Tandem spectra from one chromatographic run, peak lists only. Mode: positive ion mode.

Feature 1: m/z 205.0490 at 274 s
<pre>
pic 163.032 intensité 100
pic 151.032 intensité 14
pic 136.020 intensité 12
pic 203.065 intensité 12
pic 164.044 intensité 8
pic 151.039 intensité 7
pic 136.028 intensité 6
pic 203.074 intensité 5
pic 117.067 intensité 4
pic 124.079 intensité 4
pic 109.007 intensité 4
pic 121.041 intensité 4
pic 116.011 intensité 3
pic 165.050 intensité 3
pic 186.042 intensité 3
pic 123.097 intensité 3
pic 164.034 intensité 2
pic 145.090 intensité 2
</pre>

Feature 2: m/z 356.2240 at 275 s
<pre>
pic 114.093 intensité 100
pic 196.174 intensité 17
pic 209.165 intensité 17
pic 96.079 intensité 15
pic 340.266 intensité 13
pic 323.234 intensité 12
pic 147.062 intensité 11
pic 148.130 intensité 10
pic 260.121 intensité 9
pic 130.052 intensité 9
pic 82.065 intensité 9
pic 115.092 intensité 8
pic 230.223 intensité 8
pic 93.069 intensité 8
pic 155.140 intensité 7
pic 155.124 intensité 7
pic 121.105 intensité 7
pic 100.113 intensité 7
</pre>

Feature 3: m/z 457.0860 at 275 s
<pre>
pic 331.077 intensité 100
pic 297.217 intensité 96
pic 422.172 intensité 93
pic 403.176 intensité 83
pic 81.072 intensité 71
pic 269.086 intensité 71
pic 302.167 intensité 71
pic 394.204 intensité 68
pic 99.078 intensité 62
pic 164.005 intensité 62
pic 116.113 intensité 57
pic 99.044 intensité 53
pic 422.287 intensité 53
pic 413.329 intensité 51
pic 381.153 intensité 49
pic 214.995 intensité 48
pic 237.088 intensité 48
pic 120.011 intensité 46
</pre>

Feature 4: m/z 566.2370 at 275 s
<pre>
pic 506.237 intensité 100
pic 507.245 intensité 19
</pre>

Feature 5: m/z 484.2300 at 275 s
<pre>
pic 191.107 intensité 100
pic 147.118 intensité 46
pic 322.199 intensité 28
pic 163.114 intensité 18
pic 193.123 intensité 16
pic 119.085 intensité 8
pic 105.076 intensité 8
pic 131.089 intensité 8
pic 85.031 intensité 8
pic 175.116 intensité 7
pic 173.092 intensité 7
pic 300.141 intensité 7
pic 193.132 intensité 7
pic 339.164 intensité 7
pic 268.147 intensité 6
pic 156.146 intensité 6
pic 108.047 intensité 5
pic 135.122 intensité 5
</pre>

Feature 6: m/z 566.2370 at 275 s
<pre>
pic 506.237 intensité 100
pic 507.241 intensité 19
</pre>

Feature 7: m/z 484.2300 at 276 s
<pre>
pic 191.107 intensité 100
pic 147.118 intensité 80
pic 322.203 intensité 37
pic 193.125 intensité 28
pic 192.107 intensité 12
pic 163.117 intensité 11
pic 105.071 intensité 11
pic 158.098 intensité 10
pic 304.197 intensité 9
pic 166.124 intensité 8
pic 165.128 intensité 8
pic 136.127 intensité 8
pic 376.211 intensité 8
pic 175.111 intensité 7
pic 333.652 intensité 7
pic 273.160 intensité 7
pic 192.094 intensité 7
pic 255.132 intensité 6
</pre>

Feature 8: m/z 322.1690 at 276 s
<pre>
pic 147.117 intensité 100
pic 121.103 intensité 46
pic 119.085 intensité 45
pic 105.071 intensité 42
pic 148.125 intensité 15
pic 165.126 intensité 14
pic 107.084 intensité 12
pic 81.071 intensité 10
pic 79.054 intensité 9
pic 240.071 intensité 8
pic 119.094 intensité 8
pic 91.050 intensité 8
pic 123.047 intensité 8
pic 121.094 intensité 7
pic 239.145 intensité 7
pic 277.160 intensité 7
pic 117.069 intensité 6
pic 145.111 intensité 6
</pre>

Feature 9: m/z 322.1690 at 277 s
<pre>
pic 147.118 intensité 100
pic 105.071 intensité 63
pic 119.088 intensité 36
pic 121.105 intensité 25
pic 91.055 intensité 20
pic 121.098 intensité 16
pic 107.087 intensité 11
pic 148.119 intensité 9
pic 165.130 intensité 9
pic 162.129 intensité 8
pic 166.055 intensité 7
pic 175.111 intensité 7
pic 112.118 intensité 6
pic 109.072 intensité 6
pic 80.057 intensité 5
pic 146.981 intensité 5
pic 86.100 intensité 5
pic 193.126 intensité 5
</pre>

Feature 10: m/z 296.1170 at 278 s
<pre>
pic 197.050 intensité 100
pic 214.090 intensité 74
pic 237.199 intensité 72
pic 133.028 intensité 50
pic 155.117 intensité 50
pic 83.094 intensité 46
pic 105.074 intensité 44
pic 126.057 intensité 41
pic 198.120 intensité 37
pic 214.081 intensité 35
pic 195.073 intensité 34
pic 198.077 intensité 30
pic 197.037 intensité 30
pic 245.091 intensité 29
pic 260.196 intensité 28
pic 248.129 intensité 27
pic 107.048 intensité 26
pic 113.961 intensité 24
</pre>

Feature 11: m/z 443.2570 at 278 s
<pre>
pic 133.086 intensité 100
pic 89.060 intensité 67
pic 338.086 intensité 51
pic 99.080 intensité 47
pic 231.084 intensité 41
pic 177.118 intensité 40
pic 81.070 intensité 38
pic 107.091 intensité 37
pic 237.051 intensité 37
pic 239.157 intensité 35
pic 107.072 intensité 35
pic 89.068 intensité 30
pic 99.088 intensité 29
pic 133.032 intensité 28
pic 234.169 intensité 28
pic 391.078 intensité 27
pic 371.230 intensité 25
pic 112.113 intensité 25
</pre>

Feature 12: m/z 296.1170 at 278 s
<pre>
pic 214.090 intensité 100
pic 197.045 intensité 79
pic 241.185 intensité 76
pic 124.038 intensité 74
pic 183.145 intensité 70
pic 116.031 intensité 65
pic 80.060 intensité 61
pic 237.195 intensité 55
pic 181.107 intensité 54
pic 215.088 intensité 51
pic 214.082 intensité 50
pic 161.087 intensité 49
pic 83.086 intensité 45
pic 161.106 intensité 41
pic 255.123 intensité 38
pic 211.070 intensité 37
pic 81.071 intensité 36
pic 187.071 intensité 36
</pre>

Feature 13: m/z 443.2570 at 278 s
<pre>
pic 443.262 intensité 100
pic 89.061 intensité 37
pic 133.090 intensité 17
pic 141.046 intensité 14
pic 175.141 intensité 13
pic 228.020 intensité 13
pic 426.184 intensité 12
pic 205.047 intensité 11
pic 133.083 intensité 11
pic 313.115 intensité 10
pic 83.087 intensité 9
pic 328.275 intensité 9
pic 187.136 intensité 9
pic 191.146 intensité 9
pic 99.078 intensité 8
pic 112.083 intensité 8
pic 330.182 intensité 8
pic 146.102 intensité 8
</pre>

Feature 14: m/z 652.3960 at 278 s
<pre>
pic 133.086 intensité 100
pic 177.112 intensité 41
pic 89.059 intensité 28
pic 635.384 intensité 25
pic 221.145 intensité 9
pic 175.097 intensité 8
pic 636.391 intensité 8
pic 134.092 intensité 7
pic 89.066 intensité 7
pic 131.070 intensité 6
pic 87.046 intensité 4
pic 131.077 intensité 3
pic 547.354 intensité 3
pic 221.137 intensité 3
pic 591.366 intensité 2
pic 309.184 intensité 2
pic 223.160 intensité 2
pic 397.247 intensité 2
</pre>

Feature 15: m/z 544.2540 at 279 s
<pre>
pic 193.122 intensité 100
pic 322.203 intensité 70
pic 147.117 intensité 59
pic 165.129 intensité 20
pic 409.095 intensité 8
pic 295.060 intensité 8
pic 427.102 intensité 7
pic 323.206 intensité 6
pic 304.191 intensité 6
pic 194.130 intensité 5
pic 130.086 intensité 5
pic 379.090 intensité 5
pic 391.079 intensité 4
pic 105.067 intensité 4
pic 175.107 intensité 3
pic 409.113 intensité 3
pic 544.255 intensité 3
pic 119.085 intensité 3
</pre>

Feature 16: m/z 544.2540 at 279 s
<pre>
pic 193.123 intensité 100
pic 147.118 intensité 43
pic 322.202 intensité 41
pic 409.096 intensité 21
pic 427.107 intensité 19
pic 295.065 intensité 16
pic 165.127 intensité 14
pic 323.201 intensité 14
pic 349.074 intensité 12
pic 304.195 intensité 10
pic 194.125 intensité 9
pic 391.077 intensité 8
pic 379.075 intensité 8
pic 148.119 intensité 7
pic 325.069 intensité 5
pic 427.093 intensité 5
pic 410.099 intensité 5
pic 305.200 intensité 4
</pre>

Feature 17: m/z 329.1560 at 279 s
<pre>
pic 314.035 intensité 100
pic 299.019 intensité 84
pic 314.050 intensité 56
pic 315.016 intensité 50
pic 290.078 intensité 47
pic 133.090 intensité 44
pic 217.020 intensité 43
pic 329.157 intensité 42
pic 87.047 intensité 40
pic 201.023 intensité 31
pic 243.113 intensité 31
pic 109.108 intensité 31
pic 230.102 intensité 30
pic 205.130 intensité 27
pic 119.083 intensité 27
pic 124.077 intensité 27
pic 293.048 intensité 25
pic 271.118 intensité 24
</pre>

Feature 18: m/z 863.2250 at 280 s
<pre>
pic 287.058 intensité 100
pic 127.038 intensité 16
pic 271.082 intensité 13
pic 145.050 intensité 13
pic 187.059 intensité 8
pic 852.699 intensité 7
pic 289.109 intensité 5
pic 415.121 intensité 5
pic 272.090 intensité 5
pic 109.028 intensité 5
pic 288.057 intensité 5
pic 127.047 intensité 4
pic 288.070 intensité 4
pic 187.072 intensité 4
pic 646.862 intensité 4
pic 289.095 intensité 3
pic 806.708 intensité 3
pic 415.140 intensité 3
</pre>

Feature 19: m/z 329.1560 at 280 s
<pre>
pic 89.061 intensité 100
pic 299.023 intensité 75
pic 205.132 intensité 53
pic 314.050 intensité 46
pic 294.065 intensité 34
pic 315.058 intensité 33
pic 179.013 intensité 31
pic 201.145 intensité 31
pic 169.052 intensité 29
pic 144.079 intensité 28
pic 201.885 intensité 26
pic 203.141 intensité 26
pic 119.090 intensité 25
pic 231.146 intensité 25
pic 287.125 intensité 25
pic 133.085 intensité 24
pic 165.095 intensité 23
pic 109.067 intensité 23
</pre>

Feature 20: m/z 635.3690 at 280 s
<pre>
pic 133.086 intensité 100
pic 89.058 intensité 30
pic 177.113 intensité 22
pic 87.047 intensité 5
pic 221.135 intensité 4
pic 265.159 intensité 4
pic 175.088 intensité 4
pic 178.116 intensité 4
pic 474.534 intensité 3
pic 175.107 intensité 3
pic 618.128 intensité 3
pic 134.092 intensité 3
pic 223.150 intensité 3
pic 175.096 intensité 3
pic 134.097 intensité 3
pic 617.288 intensité 2
pic 222.141 intensité 2
pic 135.105 intensité 2
</pre>

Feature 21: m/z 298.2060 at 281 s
<pre>
pic 112.113 intensité 100
pic 283.062 intensité 15
pic 255.064 intensité 14
pic 113.119 intensité 7
pic 240.198 intensité 6
pic 238.055 intensité 6
pic 180.147 intensité 6
pic 227.075 intensité 6
pic 153.074 intensité 5
pic 162.128 intensité 5
pic 126.989 intensité 4
pic 178.099 intensité 4
pic 123.110 intensité 4
pic 231.073 intensité 4
pic 198.155 intensité 4
pic 282.192 intensité 4
pic 98.062 intensité 4
pic 199.075 intensité 4
</pre>

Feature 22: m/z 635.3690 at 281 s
<pre>
pic 133.086 intensité 100
pic 89.061 intensité 79
pic 177.111 intensité 25
pic 221.145 intensité 8
pic 177.119 intensité 7
pic 131.070 intensité 6
pic 131.082 intensité 5
pic 175.101 intensité 4
pic 134.091 intensité 4
pic 309.193 intensité 4
pic 351.206 intensité 3
pic 265.164 intensité 3
pic 223.154 intensité 3
pic 99.045 intensité 3
pic 635.362 intensité 3
pic 87.042 intensité 3
pic 88.043 intensité 2
pic 353.226 intensité 2
</pre>

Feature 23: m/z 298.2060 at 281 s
<pre>
pic 112.111 intensité 100
pic 255.067 intensité 16
pic 284.074 intensité 10
pic 198.150 intensité 8
pic 243.106 intensité 7
pic 106.074 intensité 7
pic 283.059 intensité 6
pic 179.050 intensité 6
pic 280.058 intensité 5
pic 255.082 intensité 5
pic 114.093 intensité 5
pic 253.164 intensité 5
pic 267.065 intensité 5
pic 70.063 intensité 4
pic 180.135 intensité 4
pic 157.093 intensité 4
pic 121.063 intensité 3
pic 147.042 intensité 3
</pre>

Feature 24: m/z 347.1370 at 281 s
<pre>
pic 122.063 intensité 100
pic 329.157 intensité 96
pic 329.219 intensité 70
pic 289.108 intensité 60
pic 307.147 intensité 59
pic 100.110 intensité 59
pic 220.040 intensité 59
pic 184.077 intensité 58
pic 306.110 intensité 56
pic 220.080 intensité 54
pic 91.054 intensité 53
pic 239.061 intensité 51
pic 265.124 intensité 51
pic 137.029 intensité 49
pic 167.081 intensité 48
pic 289.144 intensité 46
pic 291.125 intensité 44
pic 178.976 intensité 41
</pre>

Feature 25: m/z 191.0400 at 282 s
<pre>
pic 151.039 intensité 100
pic 176.054 intensité 57
pic 125.063 intensité 43
pic 176.045 intensité 31
pic 151.055 intensité 22
pic 148.050 intensité 18
pic 163.075 intensité 14
pic 135.080 intensité 13
pic 165.075 intensité 12
pic 91.052 intensité 11
pic 107.051 intensité 11
pic 189.059 intensité 10
pic 107.046 intensité 8
pic 110.008 intensité 7
pic 79.051 intensité 7
pic 68.986 intensité 7
pic 135.050 intensité 7
pic 123.086 intensité 6
</pre>

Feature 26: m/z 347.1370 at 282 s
<pre>
pic 143.090 intensité 100
pic 265.156 intensité 63
pic 329.177 intensité 55
pic 224.076 intensité 53
pic 249.108 intensité 52
pic 307.148 intensité 51
pic 211.102 intensité 49
pic 248.124 intensité 48
pic 188.147 intensité 43
pic 252.070 intensité 41
pic 307.162 intensité 41
pic 306.168 intensité 38
pic 153.021 intensité 36
pic 145.098 intensité 34
pic 331.196 intensité 34
pic 167.075 intensité 33
pic 209.021 intensité 31
pic 161.072 intensité 30
</pre>

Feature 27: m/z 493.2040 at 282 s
<pre>
pic 435.217 intensité 100
pic 435.236 intensité 54
pic 286.955 intensité 33
pic 346.678 intensité 22
pic 349.215 intensité 22
pic 275.827 intensité 19
pic 183.080 intensité 18
pic 477.195 intensité 16
pic 326.937 intensité 15
pic 95.086 intensité 15
</pre>

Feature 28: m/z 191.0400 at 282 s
<pre>
pic 151.040 intensité 100
pic 125.061 intensité 36
pic 77.038 intensité 27
pic 176.044 intensité 26
pic 68.983 intensité 19
pic 177.055 intensité 16
pic 105.072 intensité 14
pic 117.075 intensité 14
pic 116.066 intensité 13
pic 163.080 intensité 10
pic 125.072 intensité 8
pic 152.043 intensité 8
pic 121.064 intensité 8
pic 145.077 intensité 8
pic 189.057 intensité 8
pic 107.050 intensité 7
pic 135.045 intensité 7
pic 145.069 intensité 7
</pre>

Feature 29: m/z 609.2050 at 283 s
<pre>
pic 345.105 intensité 100
pic 551.234 intensité 80
pic 337.118 intensité 78
pic 222.124 intensité 71
pic 580.429 intensité 64
pic 452.186 intensité 63
pic 233.115 intensité 58
pic 561.325 intensité 55
pic 242.077 intensité 51
pic 493.246 intensité 49
pic 494.787 intensité 47
pic 286.121 intensité 45
pic 493.044 intensité 45
pic 566.685 intensité 41
pic 531.587 intensité 39
pic 549.188 intensité 39
pic 365.204 intensité 38
pic 562.691 intensité 38
</pre>

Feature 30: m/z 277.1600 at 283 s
<pre>
pic 177.103 intensité 100
pic 95.024 intensité 33
pic 178.107 intensité 13
pic 201.050 intensité 7
pic 113.039 intensité 6
pic 95.032 intensité 4
pic 195.121 intensité 3
pic 195.110 intensité 2
pic 113.032 intensité 2
pic 163.091 intensité 2
</pre>

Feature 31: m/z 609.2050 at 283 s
<pre>
pic 366.145 intensité 100
pic 512.320 intensité 97
pic 267.164 intensité 95
pic 399.109 intensité 95
pic 528.797 intensité 89
pic 553.196 intensité 89
pic 301.078 intensité 79
pic 122.063 intensité 74
pic 478.189 intensité 74
pic 576.785 intensité 74
pic 283.144 intensité 71
pic 309.089 intensité 71
pic 523.096 intensité 68
pic 425.222 intensité 66
pic 452.262 intensité 66
pic 476.213 intensité 66
pic 483.148 intensité 66
pic 565.274 intensité 66
</pre>

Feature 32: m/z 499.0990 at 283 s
<pre>
pic 337.072 intensité 100
pic 338.073 intensité 13
pic 347.966 intensité 5
pic 441.159 intensité 4
pic 441.228 intensité 4
pic 441.271 intensité 4
pic 356.179 intensité 3
pic 379.098 intensité 3
pic 393.187 intensité 3
pic 239.149 intensité 3
pic 255.182 intensité 3
pic 425.072 intensité 3
pic 233.006 intensité 3
pic 261.146 intensité 3
pic 436.094 intensité 3
pic 216.001 intensité 2
pic 482.123 intensité 2
pic 304.230 intensité 2
</pre>

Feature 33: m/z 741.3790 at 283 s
<pre>
pic 741.388 intensité 100
pic 355.200 intensité 3
pic 733.789 intensité 3
pic 267.120 intensité 3
pic 613.720 intensité 2
pic 693.121 intensité 2
pic 707.272 intensité 2
pic 458.194 intensité 1
pic 724.124 intensité 1
pic 735.392 intensité 1
pic 462.090 intensité 1
pic 490.674 intensité 1
pic 617.281 intensité 1
pic 396.679 intensité 1
pic 619.776 intensité 1
pic 70.065 intensité 1
pic 235.148 intensité 1
pic 524.209 intensité 1
</pre>

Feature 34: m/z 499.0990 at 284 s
<pre>
pic 337.070 intensité 100
pic 338.079 intensité 19
pic 319.047 intensité 3
pic 289.143 intensité 3
pic 261.135 intensité 3
pic 399.297 intensité 2
pic 328.109 intensité 2
pic 400.137 intensité 2
</pre>

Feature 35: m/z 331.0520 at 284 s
<pre>
pic 271.058 intensité 100
pic 299.059 intensité 93
pic 316.061 intensité 85
pic 167.041 intensité 48
pic 271.071 intensité 35
pic 243.070 intensité 30
pic 167.031 intensité 25
pic 298.049 intensité 21
pic 246.061 intensité 19
pic 259.152 intensité 19
pic 295.061 intensité 19
pic 285.077 intensité 17
pic 256.048 intensité 16
pic 191.034 intensité 15
pic 256.037 intensité 14
pic 272.070 intensité 14
pic 243.058 intensité 13
pic 300.062 intensité 12
</pre>

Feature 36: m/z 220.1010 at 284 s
<pre>
pic 120.044 intensité 100
pic 138.060 intensité 53
pic 138.051 intensité 41
pic 105.068 intensité 25
pic 81.072 intensité 12
pic 163.119 intensité 11
pic 138.116 intensité 10
pic 145.040 intensité 10
pic 132.081 intensité 10
pic 139.058 intensité 9
pic 128.062 intensité 9
pic 104.017 intensité 9
pic 161.136 intensité 8
pic 202.093 intensité 8
pic 192.111 intensité 7
pic 163.136 intensité 7
pic 203.080 intensité 7
pic 138.109 intensité 7
</pre>

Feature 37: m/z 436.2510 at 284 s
<pre>
pic 322.245 intensité 100
pic 323.249 intensité 28
pic 133.093 intensité 11
pic 393.051 intensité 8
pic 418.267 intensité 8
pic 320.187 intensité 6
pic 231.066 intensité 6
pic 315.053 intensité 6
pic 347.050 intensité 5
pic 378.299 intensité 5
pic 309.232 intensité 5
pic 136.016 intensité 5
pic 223.154 intensité 5
pic 270.182 intensité 4
pic 158.087 intensité 4
pic 342.959 intensité 4
pic 355.003 intensité 4
pic 390.144 intensité 4
</pre>

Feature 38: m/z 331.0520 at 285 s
<pre>
pic 271.062 intensité 100
pic 243.061 intensité 44
pic 299.054 intensité 44
pic 167.033 intensité 42
pic 316.062 intensité 33
pic 243.075 intensité 29
pic 191.039 intensité 21
pic 284.029 intensité 18
pic 313.072 intensité 15
pic 299.070 intensité 15
pic 191.027 intensité 14
pic 167.043 intensité 13
pic 204.015 intensité 13
pic 272.068 intensité 12
pic 219.067 intensité 11
pic 244.068 intensité 10
pic 176.019 intensité 9
pic 241.048 intensité 9
</pre>

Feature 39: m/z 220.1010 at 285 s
<pre>
pic 120.044 intensité 100
pic 138.055 intensité 45
pic 120.056 intensité 29
pic 138.065 intensité 18
pic 202.083 intensité 17
pic 116.069 intensité 15
pic 139.122 intensité 14
pic 202.071 intensité 13
pic 139.058 intensité 13
pic 142.067 intensité 12
pic 91.055 intensité 12
pic 128.061 intensité 11
pic 159.020 intensité 9
pic 153.025 intensité 9
pic 100.042 intensité 8
pic 109.104 intensité 8
pic 167.062 intensité 8
pic 206.077 intensité 8
</pre>

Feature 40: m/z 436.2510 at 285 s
<pre>
pic 322.244 intensité 100
pic 181.063 intensité 24
pic 323.262 intensité 17
pic 167.120 intensité 14
pic 386.063 intensité 14
pic 299.066 intensité 13
pic 256.085 intensité 11
pic 262.101 intensité 11
pic 255.071 intensité 11
pic 354.104 intensité 10
pic 207.062 intensité 10
pic 418.276 intensité 9
pic 419.195 intensité 9
pic 192.145 intensité 8
pic 249.168 intensité 8
pic 305.176 intensité 8
pic 315.165 intensité 8
pic 233.076 intensité 8
</pre>

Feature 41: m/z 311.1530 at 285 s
<pre>
pic 237.114 intensité 100
pic 293.184 intensité 77
pic 211.156 intensité 40
pic 83.087 intensité 40
pic 248.189 intensité 40
pic 122.107 intensité 37
pic 88.038 intensité 34
pic 147.116 intensité 34
pic 130.083 intensité 33
pic 191.138 intensité 32
pic 177.098 intensité 30
pic 201.079 intensité 27
pic 268.168 intensité 25
pic 198.055 intensité 23
pic 265.100 intensité 23
pic 149.043 intensité 23
pic 154.077 intensité 23
pic 169.046 intensité 23
</pre>

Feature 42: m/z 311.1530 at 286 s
<pre>
pic 109.991 intensité 100
pic 157.069 intensité 95
pic 240.167 intensité 92
pic 91.058 intensité 90
pic 209.069 intensité 78
pic 230.886 intensité 78
pic 229.165 intensité 66
pic 247.183 intensité 66
pic 211.065 intensité 64
pic 293.145 intensité 64
pic 113.025 intensité 61
pic 133.105 intensité 61
pic 106.052 intensité 59
pic 270.120 intensité 59
pic 271.087 intensité 59
pic 237.114 intensité 56
pic 165.058 intensité 51
pic 220.134 intensité 51
</pre>

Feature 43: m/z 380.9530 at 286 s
<pre>
pic 301.072 intensité 100
pic 286.051 intensité 18
pic 302.074 intensité 14
pic 241.052 intensité 13
pic 363.194 intensité 7
pic 363.111 intensité 7
pic 363.181 intensité 7
pic 166.095 intensité 5
pic 269.041 intensité 5
pic 346.244 intensité 4
pic 153.014 intensité 4
pic 364.259 intensité 4
pic 269.052 intensité 3
pic 134.036 intensité 3
pic 242.044 intensité 3
pic 272.214 intensité 3
pic 194.044 intensité 3
pic 305.140 intensité 3
</pre>

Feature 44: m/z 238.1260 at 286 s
<pre>
pic 156.080 intensité 100
pic 95.057 intensité 10
pic 194.093 intensité 10
pic 95.052 intensité 7
pic 83.053 intensité 6
pic 145.101 intensité 6
pic 107.050 intensité 6
pic 83.090 intensité 6
pic 224.134 intensité 6
pic 238.125 intensité 6
pic 157.080 intensité 5
pic 107.084 intensité 5
pic 117.053 intensité 5
pic 71.053 intensité 5
pic 156.030 intensité 5
pic 126.948 intensité 4
pic 235.059 intensité 4
pic 120.086 intensité 4
</pre>

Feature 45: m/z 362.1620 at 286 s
<pre>
pic 301.131 intensité 100
pic 327.172 intensité 80
pic 262.149 intensité 52
pic 112.112 intensité 43
pic 305.133 intensité 43
pic 214.099 intensité 41
pic 175.113 intensité 39
pic 195.046 intensité 34
pic 280.126 intensité 34
pic 139.052 intensité 33
pic 122.062 intensité 32
pic 326.240 intensité 32
pic 345.165 intensité 32
pic 91.062 intensité 30
pic 160.049 intensité 30
pic 308.063 intensité 30
pic 230.114 intensité 28
pic 60.077 intensité 27
</pre>

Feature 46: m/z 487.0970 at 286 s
<pre>
pic 361.089 intensité 100
pic 133.088 intensité 25
pic 362.103 intensité 13
pic 149.021 intensité 13
pic 362.089 intensité 10
pic 129.112 intensité 9
pic 284.041 intensité 8
pic 89.068 intensité 7
pic 99.082 intensité 7
pic 412.149 intensité 7
pic 243.103 intensité 6
pic 474.300 intensité 6
pic 177.052 intensité 5
pic 430.228 intensité 5
pic 177.111 intensité 5
pic 136.061 intensité 5
pic 199.040 intensité 4
pic 220.146 intensité 4
</pre>

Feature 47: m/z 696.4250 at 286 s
<pre>
pic 133.086 intensité 100
pic 177.110 intensité 59
pic 679.414 intensité 50
pic 133.095 intensité 29
pic 696.435 intensité 27
pic 89.063 intensité 20
pic 680.403 intensité 10
pic 309.195 intensité 9
pic 353.221 intensité 8
pic 175.104 intensité 7
pic 131.067 intensité 7
pic 89.056 intensité 7
pic 265.163 intensité 6
pic 221.133 intensité 6
pic 219.128 intensité 6
pic 134.085 intensité 5
pic 175.096 intensité 5
pic 635.398 intensité 5
</pre>

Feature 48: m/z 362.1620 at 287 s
<pre>
pic 232.086 intensité 100
pic 262.177 intensité 89
pic 84.049 intensité 80
pic 219.039 intensité 77
pic 331.167 intensité 73
pic 305.131 intensité 67
pic 280.150 intensité 64
pic 219.188 intensité 56
pic 246.106 intensité 56
pic 321.136 intensité 56
pic 264.065 intensité 55
pic 306.132 intensité 52
pic 345.177 intensité 52
pic 104.062 intensité 48
pic 191.075 intensité 47
pic 202.085 intensité 47
pic 192.103 intensité 45
pic 204.156 intensité 45
</pre>

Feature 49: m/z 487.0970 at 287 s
<pre>
pic 133.085 intensité 100
pic 361.089 intensité 56
pic 87.049 intensité 46
pic 89.059 intensité 46
pic 99.084 intensité 46
pic 177.120 intensité 41
pic 469.106 intensité 28
pic 133.095 intensité 25
pic 102.056 intensité 21
pic 208.146 intensité 21
pic 352.239 intensité 21
pic 452.273 intensité 20
pic 277.121 intensité 20
pic 190.130 intensité 18
pic 469.147 intensité 17
pic 469.310 intensité 16
pic 237.105 intensité 16
pic 412.156 intensité 16
</pre>

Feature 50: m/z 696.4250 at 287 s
<pre>
pic 133.086 intensité 100
pic 679.415 intensité 56
pic 177.114 intensité 50
pic 89.060 intensité 43
pic 680.415 intensité 15
pic 221.136 intensité 11
pic 309.195 intensité 10
pic 635.387 intensité 6
pic 265.172 intensité 5
pic 131.075 intensité 5
pic 175.097 intensité 4
pic 134.090 intensité 3
pic 397.247 intensité 3
pic 221.147 intensité 3
pic 117.090 intensité 3
pic 219.119 intensité 3
pic 245.150 intensité 3
pic 554.283 intensité 2
</pre>

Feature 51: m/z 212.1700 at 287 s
<pre>
pic 130.122 intensité 100
pic 95.085 intensité 68
pic 83.087 intensité 28
pic 93.072 intensité 22
pic 69.071 intensité 19
pic 71.050 intensité 16
pic 196.113 intensité 15
pic 112.112 intensité 14
pic 95.093 intensité 14
pic 113.102 intensité 12
pic 55.051 intensité 10
pic 67.058 intensité 9
pic 70.065 intensité 7
pic 192.087 intensité 7
pic 182.090 intensité 7
pic 107.019 intensité 6
pic 113.095 intensité 6
pic 55.056 intensité 5
</pre>

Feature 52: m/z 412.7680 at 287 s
<pre>
pic 114.091 intensité 100
pic 268.213 intensité 48
pic 210.156 intensité 45
pic 114.097 intensité 38
pic 268.225 intensité 30
pic 268.715 intensité 26
pic 323.237 intensité 25
pic 212.175 intensité 20
pic 148.121 intensité 18
pic 112.114 intensité 18
pic 100.111 intensité 18
pic 319.197 intensité 18
pic 322.244 intensité 17
pic 228.169 intensité 16
pic 182.158 intensité 15
pic 221.188 intensité 15
pic 351.175 intensité 15
pic 227.171 intensité 15
</pre>

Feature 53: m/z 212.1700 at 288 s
<pre>
pic 95.085 intensité 100
pic 130.122 intensité 75
pic 83.085 intensité 25
pic 67.055 intensité 18
pic 93.071 intensité 14
pic 112.116 intensité 11
pic 55.057 intensité 8
pic 94.073 intensité 8
pic 55.051 intensité 7
pic 196.117 intensité 7
pic 71.051 intensité 6
pic 96.088 intensité 6
pic 197.126 intensité 6
pic 100.113 intensité 6
pic 70.068 intensité 4
pic 84.091 intensité 4
pic 91.051 intensité 3
pic 69.070 intensité 3
</pre>

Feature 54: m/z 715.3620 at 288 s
<pre>
pic 715.372 intensité 100
pic 578.264 intensité 1
pic 616.885 intensité 1
pic 72.055 intensité 1
pic 652.198 intensité 1
</pre>

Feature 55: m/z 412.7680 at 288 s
<pre>
pic 114.094 intensité 100
pic 114.088 intensité 98
pic 268.214 intensité 34
pic 131.124 intensité 33
pic 155.130 intensité 27
pic 341.246 intensité 25
pic 213.193 intensité 24
pic 323.233 intensité 22
pic 228.165 intensité 21
pic 210.142 intensité 19
pic 148.129 intensité 19
pic 227.173 intensité 19
pic 309.263 intensité 18
pic 210.155 intensité 18
pic 140.069 intensité 17
pic 182.154 intensité 17
pic 115.093 intensité 16
pic 268.714 intensité 16
</pre>

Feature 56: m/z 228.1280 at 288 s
<pre>
pic 100.076 intensité 100
pic 182.155 intensité 62
pic 111.045 intensité 42
pic 128.071 intensité 13
pic 82.066 intensité 10
pic 110.065 intensité 8
pic 83.087 intensité 7
pic 183.157 intensité 7
pic 83.052 intensité 6
pic 110.059 intensité 5
pic 101.079 intensité 4
pic 57.068 intensité 3
pic 168.138 intensité 2
pic 55.052 intensité 2
</pre>

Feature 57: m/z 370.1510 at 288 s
<pre>
pic 312.257 intensité 100
pic 204.135 intensité 88
pic 335.209 intensité 80
pic 151.049 intensité 67
pic 159.037 intensité 64
pic 352.139 intensité 61
pic 312.199 intensité 60
pic 184.131 intensité 59
pic 212.099 intensité 59
pic 307.137 intensité 57
pic 132.069 intensité 56
pic 297.101 intensité 55
pic 153.120 intensité 52
pic 204.179 intensité 48
pic 298.154 intensité 47
pic 187.046 intensité 45
pic 122.060 intensité 44
pic 224.960 intensité 44
</pre>

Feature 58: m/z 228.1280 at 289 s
<pre>
pic 100.076 intensité 100
pic 182.155 intensité 61
pic 111.045 intensité 51
pic 110.061 intensité 10
pic 128.071 intensité 9
pic 101.080 intensité 6
pic 82.065 intensité 6
pic 83.088 intensité 5
pic 183.160 intensité 5
pic 100.114 intensité 5
pic 112.045 intensité 5
pic 110.066 intensité 4
pic 55.054 intensité 4
pic 128.077 intensité 3
pic 83.051 intensité 2
</pre>

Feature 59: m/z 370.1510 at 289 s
<pre>
pic 200.098 intensité 100
pic 114.094 intensité 55
pic 184.135 intensité 54
pic 187.010 intensité 47
pic 119.088 intensité 42
pic 218.112 intensité 39
pic 260.983 intensité 38
pic 285.142 intensité 38
pic 138.056 intensité 36
pic 352.300 intensité 35
pic 325.658 intensité 34
pic 254.136 intensité 34
pic 283.079 intensité 33
pic 243.066 intensité 31
pic 308.228 intensité 26
pic 310.126 intensité 26
pic 244.156 intensité 25
pic 296.149 intensité 25
</pre>

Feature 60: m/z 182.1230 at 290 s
<pre>
pic 100.076 intensité 100
pic 97.968 intensité 31
pic 100.082 intensité 24
pic 100.935 intensité 15
pic 83.085 intensité 15
pic 100.956 intensité 14
pic 101.002 intensité 13
pic 141.077 intensité 13
pic 98.963 intensité 11
pic 141.055 intensité 10
pic 83.043 intensité 9
pic 167.086 intensité 9
pic 116.055 intensité 8
pic 152.066 intensité 8
pic 77.037 intensité 8
pic 135.108 intensité 7
pic 99.970 intensité 7
pic 127.056 intensité 7
</pre>

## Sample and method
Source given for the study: cover crops
Preparation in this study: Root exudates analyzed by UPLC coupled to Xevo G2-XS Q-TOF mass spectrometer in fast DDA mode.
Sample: material: root exudate
Project: CoverCrop RootExudates LCMS/MS DDA
